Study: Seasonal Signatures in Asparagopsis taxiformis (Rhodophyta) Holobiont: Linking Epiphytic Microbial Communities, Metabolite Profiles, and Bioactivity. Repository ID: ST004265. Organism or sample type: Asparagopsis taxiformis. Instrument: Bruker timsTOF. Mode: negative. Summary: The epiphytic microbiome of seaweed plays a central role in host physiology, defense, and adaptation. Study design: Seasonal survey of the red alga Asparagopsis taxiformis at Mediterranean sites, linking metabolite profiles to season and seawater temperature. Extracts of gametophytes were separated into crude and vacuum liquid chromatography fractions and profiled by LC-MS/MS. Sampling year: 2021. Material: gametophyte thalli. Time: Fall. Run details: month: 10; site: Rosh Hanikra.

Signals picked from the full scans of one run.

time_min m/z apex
7.15 639.7332 2.5e3
7.15 638.7298 2.4e3
7.15 858.4372 2.2e3
7.15 713.3493 1.7e3
7.15 335.0155 1.6e3
7.15 215.8379 1.6e3
7.15 537.1122 1.6e3
7.15 443.1481 1.1e3
7.18 380.7448 7.6e3
7.18 397.2264 7.2e3
7.18 378.7465 6.6e3
7.18 471.1408 6.3e3
7.18 622.4853 4.8e3
7.18 966.3914 3.3e3
7.18 964.3921 2.8e3
7.18 383.1426 2.7e3
7.18 968.3886 2.4e3
7.18 330.7436 2.3e3
7.18 431.1468 2.0e3
7.18 645.7616 1.8e3
7.18 465.1008 1.2e3
7.20 646.7562 5.8e3
7.20 235.1339 3.6e3
7.20 376.7492 2.7e3
7.23 712.4645 6.8e3
7.23 510.6862 6.5e3
7.23 596.6060 6.2e3
7.23 514.6818 6.0e3
7.23 352.8494 5.8e3
7.23 710.4657 4.8e3
7.23 430.7599 4.6e3
7.23 714.4612 4.2e3
7.23 374.7519 4.1e3
7.23 361.0666 4.0e3
7.23 456.6389 3.7e3
7.23 372.7542 3.5e3
7.23 441.2524 3.4e3
7.23 432.7588 3.4e3
7.23 430.7773 3.0e3
7.23 354.8469 2.7e3
